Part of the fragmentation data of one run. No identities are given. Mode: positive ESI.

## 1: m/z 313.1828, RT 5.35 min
mz=85.0647 int=7
mz=91.0525 int=32
mz=119.0838 int=8
mz=127.1129 int=8
mz=171.0336 int=8
mz=173.1209 int=8
mz=177.0191 int=7
mz=185.0236 int=8
mz=199.0396 int=9
mz=209.0668 int=11
mz=231.0627 int=7
mz=234.9499 int=10
mz=259.2079 int=20
mz=264.9434 int=9
mz=277.2164 int=13
mz=278.1775 int=7
mz=293.2156 int=13
mz=313.1854 int=100

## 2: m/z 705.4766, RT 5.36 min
mz=89.0586 int=3
mz=135.1166 int=6
mz=149.1300 int=4
mz=161.1340 int=5
mz=213.1625 int=3
mz=215.1808 int=3
mz=247.1681 int=3
mz=337.2551 int=3
mz=339.2701 int=5
mz=355.2638 int=23
mz=356.2682 int=5
mz=357.2781 int=100
mz=358.2800 int=25
mz=359.2831 int=3
mz=373.2758 int=26
mz=374.2774 int=5
mz=375.2885 int=14
mz=376.2917 int=5

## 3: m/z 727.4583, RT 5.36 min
mz=133.0883 int=10
mz=177.1111 int=9
mz=323.2566 int=20
mz=335.2191 int=8
mz=357.2717 int=4
mz=358.2829 int=5
mz=389.1777 int=5
mz=413.2637 int=64
mz=414.2713 int=22
mz=415.2801 int=100
mz=416.2836 int=20
mz=417.2894 int=8
mz=433.2914 int=10
mz=434.2993 int=5
mz=524.8198 int=5
mz=724.3237 int=6
mz=724.4214 int=4
mz=725.3265 int=22

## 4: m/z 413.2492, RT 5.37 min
mz=119.0858 int=37
mz=161.1305 int=19
mz=163.1510 int=15
mz=175.1473 int=38
mz=192.1558 int=14
mz=215.1779 int=31
mz=233.1905 int=34
mz=235.1726 int=14
mz=320.1566 int=15
mz=351.1824 int=19
mz=352.1761 int=17
mz=355.2609 int=45
mz=358.2796 int=15
mz=360.2994 int=16
mz=371.1657 int=16
mz=373.2766 int=28
mz=411.1988 int=100
mz=411.2479 int=24

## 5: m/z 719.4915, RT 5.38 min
mz=145.1044 int=7
mz=147.1147 int=7
mz=149.1328 int=8
mz=221.1563 int=7
mz=229.1969 int=8
mz=337.2518 int=27
mz=339.2618 int=7
mz=355.2269 int=10
mz=355.2623 int=96
mz=356.2678 int=25
mz=357.2790 int=100
mz=358.2819 int=22
mz=373.2756 int=95
mz=374.2780 int=18
mz=375.2874 int=7
mz=387.1588 int=7
mz=408.3109 int=16
mz=413.2581 int=7

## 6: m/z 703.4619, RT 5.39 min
mz=149.1333 int=8
mz=185.1324 int=6
mz=195.1395 int=10
mz=213.1663 int=12
mz=215.1785 int=6
mz=221.1548 int=9
mz=225.1612 int=12
mz=247.1708 int=7
mz=319.2409 int=7
mz=337.2505 int=35
mz=338.2567 int=9
mz=355.2624 int=98
mz=356.2645 int=26
mz=357.2802 int=86
mz=358.2796 int=19
mz=373.2730 int=100
mz=374.2787 int=38
mz=375.2936 int=11

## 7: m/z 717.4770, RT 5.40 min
mz=147.1190 int=10
mz=149.1359 int=7
mz=171.1411 int=20
mz=187.1497 int=8
mz=211.1477 int=7
mz=213.1651 int=15
mz=241.1930 int=9
mz=277.2024 int=7
mz=319.2406 int=8
mz=337.2531 int=58
mz=338.2622 int=13
mz=355.2625 int=80
mz=356.2685 int=40
mz=357.2778 int=76
mz=358.2804 int=16
mz=373.2753 int=100
mz=374.2771 int=42
mz=375.2874 int=11

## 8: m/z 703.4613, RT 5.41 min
mz=131.0874 int=8
mz=155.0870 int=9
mz=171.1342 int=8
mz=213.1652 int=9
mz=225.1626 int=9
mz=229.1565 int=9
mz=337.2513 int=33
mz=338.2576 int=16
mz=355.2639 int=100
mz=356.2696 int=27
mz=357.1443 int=17
mz=357.2771 int=64
mz=358.2766 int=9
mz=371.1598 int=10
mz=373.2733 int=100
mz=374.2777 int=18
mz=375.2861 int=10
mz=701.4294 int=8

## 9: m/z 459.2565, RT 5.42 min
mz=147.1236 int=4
mz=165.0894 int=3
mz=177.1182 int=4
mz=197.1067 int=4
mz=210.1269 int=4
mz=225.2521 int=4
mz=245.1708 int=4
mz=285.1539 int=3
mz=287.1926 int=5
mz=307.2515 int=4
mz=327.0538 int=4
mz=361.7230 int=4
mz=391.2581 int=4
mz=391.7128 int=4
mz=393.2423 int=4
mz=403.2099 int=4
mz=440.3170 int=4
mz=459.2575 int=100

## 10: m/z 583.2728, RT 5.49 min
mz=87.0402 int=3
mz=133.0868 int=5
mz=145.0946 int=4
mz=147.1186 int=5
mz=171.1381 int=11
mz=201.1639 int=10
mz=261.1833 int=5
mz=401.2271 int=6
mz=403.2084 int=8
mz=404.2121 int=4
mz=461.2450 int=7
mz=463.2244 int=12
mz=469.1624 int=4
mz=521.2661 int=10
mz=523.2554 int=12
mz=580.2908 int=4
mz=581.2926 int=99
mz=583.2761 int=100

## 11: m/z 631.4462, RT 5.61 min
mz=89.0595 int=5
mz=133.0859 int=6
mz=199.1694 int=100
mz=200.1729 int=14
mz=613.4168 int=14
mz=614.4217 int=4
mz=631.4471 int=17

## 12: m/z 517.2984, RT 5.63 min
mz=104.1042 int=1
mz=155.1548 int=1
mz=184.0724 int=3
mz=199.1691 int=10
mz=200.1623 int=2
mz=319.1379 int=2
mz=332.2558 int=1
mz=392.8788 int=1
mz=409.8675 int=1
mz=459.2929 int=3
mz=460.3059 int=2
mz=461.3018 int=2
mz=468.2989 int=2
mz=468.7910 int=3
mz=470.1922 int=1
mz=473.8507 int=1
mz=514.3438 int=1
mz=517.2990 int=100

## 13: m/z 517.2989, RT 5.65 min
mz=89.0589 int=5
mz=102.0640 int=2
mz=103.0432 int=2
mz=104.1082 int=3
mz=177.1139 int=2
mz=184.0717 int=4
mz=199.1714 int=5
mz=201.1726 int=2
mz=231.0875 int=2
mz=294.2030 int=2
mz=363.1656 int=6
mz=383.2428 int=2
mz=384.2386 int=2
mz=459.2892 int=5
mz=468.2949 int=5
mz=468.7985 int=3
mz=514.2744 int=2
mz=517.2986 int=100

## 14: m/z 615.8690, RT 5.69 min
mz=87.0463 int=7
mz=89.0603 int=35
mz=133.0868 int=31
mz=155.0992 int=8
mz=166.0914 int=9
mz=177.1120 int=19
mz=199.1692 int=100
mz=200.1731 int=16
mz=221.1381 int=14
mz=227.2006 int=9
mz=289.9412 int=8
mz=539.4253 int=8
mz=565.4021 int=9
mz=575.8873 int=20
mz=576.3935 int=17
mz=578.3668 int=19
mz=578.8683 int=13
mz=613.4196 int=10

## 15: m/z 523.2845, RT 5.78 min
mz=133.0926 int=10
mz=147.1237 int=10
mz=149.0993 int=11
mz=199.1346 int=10
mz=202.1700 int=9
mz=203.1812 int=29
mz=401.2491 int=9
mz=403.2469 int=39
mz=405.2257 int=27
mz=411.1677 int=11
mz=443.2599 int=10
mz=463.2655 int=25
mz=464.2694 int=10
mz=465.2443 int=24
mz=466.2499 int=12
mz=477.3840 int=9
mz=521.2842 int=15
mz=523.2860 int=100

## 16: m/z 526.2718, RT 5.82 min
mz=89.0590 int=10
mz=119.0875 int=13
mz=133.0877 int=13
mz=177.1109 int=10
mz=203.1769 int=24
mz=204.1815 int=10
mz=345.2044 int=28
mz=346.2036 int=11
mz=403.2518 int=8
mz=405.2247 int=84
mz=406.2282 int=12
mz=463.2787 int=16
mz=465.2468 int=90
mz=466.2458 int=20
mz=490.3107 int=12
mz=523.2911 int=34
mz=524.2941 int=23
mz=526.2726 int=100

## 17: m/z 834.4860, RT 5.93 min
mz=733.5558 int=3
mz=737.5018 int=100
mz=738.5066 int=38
mz=739.5137 int=8

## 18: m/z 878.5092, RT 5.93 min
mz=89.0584 int=4
mz=777.5784 int=4
mz=781.5297 int=100
mz=782.5317 int=38
mz=783.5341 int=11

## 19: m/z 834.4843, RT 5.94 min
mz=733.5490 int=3
mz=737.5031 int=100
mz=738.5062 int=37
mz=739.5134 int=8

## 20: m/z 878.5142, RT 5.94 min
mz=777.5721 int=4
mz=781.5290 int=100
mz=782.5323 int=35
mz=783.5398 int=8

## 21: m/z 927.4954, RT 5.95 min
mz=89.0592 int=6
mz=133.0864 int=10
mz=145.1021 int=2
mz=177.1101 int=2
mz=627.3046 int=2
mz=807.5485 int=5
mz=825.5617 int=11
mz=826.4417 int=3
mz=826.5607 int=67
mz=827.5587 int=35
mz=828.5667 int=6
mz=847.5942 int=15
mz=848.6031 int=8
mz=849.6143 int=4
mz=923.5362 int=3
mz=925.4405 int=12
mz=925.5057 int=5
mz=927.4923 int=100

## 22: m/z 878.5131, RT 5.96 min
mz=763.5166 int=3
mz=777.5729 int=4
mz=781.5305 int=100
mz=782.5347 int=38
mz=783.5349 int=13

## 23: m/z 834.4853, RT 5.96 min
mz=133.0861 int=3
mz=733.5568 int=4
mz=737.5030 int=100
mz=738.5052 int=37
mz=739.5120 int=10
mz=759.5403 int=3

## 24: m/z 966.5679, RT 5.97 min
mz=133.0848 int=7
mz=865.6343 int=8
mz=869.5824 int=100
mz=870.5861 int=45
mz=871.5839 int=14

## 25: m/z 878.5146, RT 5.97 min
mz=777.5802 int=3
mz=781.5316 int=100
mz=782.5336 int=42
mz=783.5434 int=11
mz=784.5380 int=3
mz=803.5729 int=4

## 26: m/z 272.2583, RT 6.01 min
mz=83.0836 int=4
mz=86.1033 int=3
mz=111.0752 int=3
mz=126.1530 int=4
mz=144.8846 int=3
mz=151.1150 int=5
mz=169.1981 int=3
mz=171.1357 int=4
mz=212.2401 int=13
mz=213.2454 int=7
mz=230.2468 int=69
mz=231.2558 int=21
mz=235.2203 int=4
mz=243.1676 int=4
mz=243.8289 int=5
mz=254.2190 int=3
mz=254.2508 int=7
mz=272.2599 int=100

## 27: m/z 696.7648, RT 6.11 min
mz=85.1001 int=21
mz=87.0429 int=34
mz=89.0589 int=76
mz=133.0854 int=100
mz=144.0787 int=23
mz=165.0888 int=19
mz=177.1113 int=52
mz=255.2116 int=20
mz=291.2295 int=26
mz=333.2163 int=29
mz=451.2331 int=20
mz=577.3004 int=52
mz=637.3204 int=65
mz=638.3252 int=23
mz=689.4315 int=21
mz=694.7757 int=86
mz=695.0991 int=61
mz=696.7623 int=84

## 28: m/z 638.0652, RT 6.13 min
mz=85.1001 int=26
mz=87.0420 int=29
mz=89.0587 int=92
mz=121.0634 int=25
mz=124.0803 int=20
mz=133.0861 int=100
mz=155.0977 int=20
mz=177.1122 int=82
mz=188.1010 int=22
mz=221.1397 int=36
mz=247.2052 int=50
mz=291.2311 int=35
mz=333.2150 int=20
mz=407.2020 int=24
mz=451.2296 int=29
mz=636.0686 int=48
mz=636.4019 int=39
mz=638.0583 int=72

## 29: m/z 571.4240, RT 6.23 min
mz=89.0592 int=3
mz=133.0855 int=5
mz=227.2004 int=100
mz=228.2043 int=14
mz=553.3948 int=15
mz=554.3978 int=4
mz=571.4233 int=9

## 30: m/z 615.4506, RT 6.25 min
mz=89.0593 int=5
mz=133.0859 int=7
mz=177.1119 int=4
mz=227.2007 int=100
mz=228.2039 int=15
mz=597.4213 int=19
mz=598.4244 int=7
mz=615.4507 int=20

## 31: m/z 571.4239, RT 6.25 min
mz=89.0595 int=4
mz=133.0859 int=5
mz=227.2007 int=100
mz=228.2038 int=15
mz=553.3956 int=13
mz=554.3978 int=5
mz=571.4237 int=8

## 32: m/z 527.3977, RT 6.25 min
mz=89.0596 int=4
mz=133.0854 int=5
mz=227.2007 int=100
mz=228.2043 int=15
mz=509.3681 int=17
mz=510.3708 int=4
mz=527.3965 int=4

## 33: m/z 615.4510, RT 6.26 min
mz=89.0596 int=5
mz=133.0856 int=5
mz=227.2008 int=100
mz=228.2044 int=14
mz=597.4214 int=15
mz=598.4255 int=5
mz=615.4520 int=15

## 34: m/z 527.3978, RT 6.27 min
mz=133.0854 int=3
mz=227.2008 int=100
mz=228.2042 int=16
mz=509.3690 int=16
mz=510.3726 int=4
mz=527.3998 int=5

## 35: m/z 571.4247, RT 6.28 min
mz=89.0595 int=4
mz=133.0859 int=4
mz=227.2006 int=100
mz=228.2044 int=15
mz=553.3945 int=15
mz=554.3986 int=5
mz=571.4244 int=10

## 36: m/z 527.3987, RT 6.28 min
mz=133.0853 int=4
mz=227.2008 int=100
mz=228.2039 int=15
mz=509.3687 int=16
mz=510.3716 int=5
mz=527.3969 int=5

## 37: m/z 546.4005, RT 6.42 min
mz=87.0449 int=9
mz=89.0588 int=28
mz=121.0639 int=13
mz=133.0843 int=28
mz=165.0915 int=12
mz=166.0928 int=9
mz=177.1095 int=13
mz=231.2100 int=11
mz=247.2056 int=18
mz=291.2336 int=20
mz=335.2562 int=8
mz=351.2513 int=7
mz=403.2347 int=30
mz=411.2696 int=9
mz=471.2871 int=11
mz=529.3730 int=74
mz=530.3737 int=40
mz=546.4026 int=100

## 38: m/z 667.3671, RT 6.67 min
mz=87.0448 int=5
mz=119.0860 int=5
mz=177.1117 int=7
mz=227.2004 int=35
mz=228.1993 int=6
mz=255.2358 int=7
mz=307.2639 int=8
mz=325.2722 int=25
mz=427.2806 int=6
mz=487.3059 int=12
mz=547.3233 int=13
mz=548.3333 int=6
mz=607.3383 int=19
mz=608.3472 int=7
mz=651.4577 int=6
mz=664.3741 int=6
mz=665.3890 int=43
mz=667.3665 int=100

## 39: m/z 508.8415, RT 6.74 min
mz=89.0586 int=15
mz=133.0856 int=7
mz=142.0258 int=4
mz=144.0785 int=4
mz=177.1136 int=7
mz=188.1032 int=5
mz=227.1999 int=37
mz=228.2080 int=6
mz=255.2317 int=100
mz=256.2354 int=25
mz=257.2350 int=3
mz=500.3279 int=6
mz=500.8269 int=3
mz=506.3062 int=3
mz=507.2899 int=14

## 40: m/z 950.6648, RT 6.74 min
mz=89.0594 int=11
mz=133.0864 int=15
mz=175.0955 int=4
mz=177.1103 int=4
mz=255.2326 int=100
mz=256.2338 int=14
mz=947.5925 int=3
mz=947.6290 int=4
mz=950.6662 int=56

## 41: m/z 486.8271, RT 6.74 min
mz=89.0592 int=10
mz=133.0851 int=17
mz=149.1302 int=4
mz=211.2109 int=3
mz=255.2327 int=100
mz=256.2357 int=17
mz=413.2556 int=3
mz=485.2699 int=10
mz=485.3083 int=7
mz=486.8240 int=4

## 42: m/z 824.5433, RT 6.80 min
mz=255.2320 int=4
mz=256.2364 int=3
mz=257.2386 int=2
mz=595.3317 int=1
mz=820.5917 int=2
mz=824.5435 int=100

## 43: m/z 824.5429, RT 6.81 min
mz=255.2323 int=3
mz=256.2360 int=3
mz=595.3258 int=2
mz=820.5905 int=3
mz=821.5934 int=1
mz=824.5434 int=100

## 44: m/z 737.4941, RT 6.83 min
mz=735.4882 int=100
mz=737.4941 int=10

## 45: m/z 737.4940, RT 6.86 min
mz=735.4872 int=100
mz=737.4927 int=10

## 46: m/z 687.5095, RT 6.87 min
mz=89.0596 int=5
mz=133.0858 int=5
mz=255.2320 int=100
mz=256.2359 int=17
mz=669.4788 int=15
mz=670.4814 int=5
mz=687.5090 int=28

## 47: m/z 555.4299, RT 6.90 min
mz=255.2318 int=100
mz=256.2353 int=18
mz=537.4001 int=15
mz=538.4006 int=4
mz=555.4296 int=6

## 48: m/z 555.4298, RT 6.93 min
mz=133.0853 int=3
mz=255.2321 int=100
mz=256.2355 int=16
mz=537.4000 int=16
mz=538.4031 int=5
mz=555.4313 int=7

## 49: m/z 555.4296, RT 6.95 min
mz=255.2322 int=100
mz=256.2354 int=17
mz=537.4002 int=15
mz=538.4036 int=5
mz=555.4292 int=6

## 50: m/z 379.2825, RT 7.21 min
mz=109.1011 int=10
mz=127.0313 int=8
mz=137.1312 int=8
mz=163.1101 int=8
mz=175.1460 int=7
mz=196.0924 int=14
mz=227.1975 int=5
mz=228.2063 int=10
mz=239.1680 int=8
mz=248.0470 int=7
mz=298.0481 int=8
mz=306.2814 int=6
mz=319.2184 int=8
mz=361.2957 int=6
mz=377.3232 int=5
mz=379.2800 int=100

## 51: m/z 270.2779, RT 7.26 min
mz=102.0921 int=7
mz=228.2365 int=35
mz=270.2765 int=100

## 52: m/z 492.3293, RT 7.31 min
mz=83.0844 int=7
mz=89.0594 int=9
mz=95.0851 int=3
mz=133.0856 int=4
mz=144.0751 int=4
mz=171.1389 int=20
mz=188.1009 int=5
mz=221.1360 int=4
mz=232.1314 int=5
mz=237.2204 int=4
mz=239.2389 int=9
mz=254.1402 int=4
mz=255.2345 int=3
mz=283.2635 int=100
mz=284.2648 int=24
mz=319.7236 int=3
mz=375.2876 int=6
mz=490.3886 int=11

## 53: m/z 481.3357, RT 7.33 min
mz=87.0437 int=3
mz=89.0599 int=26
mz=133.0844 int=24
mz=134.0867 int=4
mz=177.1127 int=17
mz=221.1376 int=6
mz=239.2384 int=3
mz=283.2633 int=100
mz=284.2670 int=17
mz=479.3339 int=15

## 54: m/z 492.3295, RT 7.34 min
mz=85.1031 int=4
mz=89.0595 int=7
mz=133.0852 int=9
mz=166.0898 int=4
mz=171.1387 int=6
mz=188.1039 int=4
mz=221.1352 int=4
mz=239.2346 int=4
mz=283.2636 int=100
mz=284.2663 int=24

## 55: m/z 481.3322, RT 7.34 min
mz=89.0589 int=15
mz=133.0863 int=25
mz=177.1118 int=12
mz=239.2383 int=4
mz=265.1668 int=3
mz=283.2640 int=100
mz=284.2667 int=27
mz=479.3364 int=5

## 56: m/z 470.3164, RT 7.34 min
mz=81.0712 int=3
mz=85.1016 int=6
mz=89.0595 int=9
mz=90.0629 int=3
mz=95.0863 int=4
mz=109.1022 int=5
mz=133.0886 int=5
mz=137.1297 int=7
mz=144.0784 int=6
mz=165.1646 int=3
mz=166.0910 int=4
mz=167.0899 int=3
mz=177.1092 int=5
mz=221.1374 int=6
mz=239.2360 int=8
mz=283.2630 int=100
mz=284.2653 int=30
mz=470.3171 int=8

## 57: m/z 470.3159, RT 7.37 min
mz=85.1023 int=3
mz=89.0601 int=15
mz=95.0848 int=4
mz=133.0873 int=8
mz=166.0928 int=3
mz=188.0711 int=3
mz=188.1033 int=4
mz=239.2376 int=9
mz=265.1620 int=4
mz=283.2622 int=100
mz=284.2664 int=27
mz=470.3200 int=6

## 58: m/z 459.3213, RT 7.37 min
mz=87.0441 int=4
mz=89.0592 int=24
mz=95.0886 int=5
mz=133.0866 int=33
mz=177.1125 int=18
mz=221.1381 int=4
mz=239.2357 int=9
mz=283.2638 int=100
mz=284.2649 int=25
mz=285.2709 int=5
mz=457.3508 int=15

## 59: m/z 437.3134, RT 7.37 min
mz=83.0862 int=4
mz=85.1024 int=8
mz=89.0583 int=25
mz=98.9841 int=18
mz=110.1091 int=5
mz=113.1319 int=4
mz=133.0864 int=33
mz=175.0952 int=5
mz=177.1117 int=19
mz=239.2369 int=13
mz=240.2469 int=3
mz=283.2617 int=100
mz=284.2672 int=15
mz=285.2722 int=4
mz=371.2319 int=3
mz=377.2665 int=5
mz=435.3040 int=5

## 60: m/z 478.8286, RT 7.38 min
mz=83.0878 int=3
mz=89.0599 int=7
mz=95.0847 int=4
mz=98.9839 int=3
mz=117.0916 int=4
mz=133.0851 int=19
mz=199.1722 int=4
mz=239.2381 int=6
mz=255.2301 int=11
mz=283.1744 int=5
mz=283.2634 int=100
mz=284.2671 int=14
mz=285.2684 int=4

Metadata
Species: Homo sapiens
Mass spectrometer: maXis impact HD
Preparation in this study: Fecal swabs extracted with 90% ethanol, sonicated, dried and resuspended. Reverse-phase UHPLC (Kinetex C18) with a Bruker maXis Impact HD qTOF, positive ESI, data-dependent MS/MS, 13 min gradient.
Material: stool (fecal swab)
Extract: 90% ethanol-water
Method: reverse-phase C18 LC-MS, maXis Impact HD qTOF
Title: American Gut Phase 1 - Metabolomics
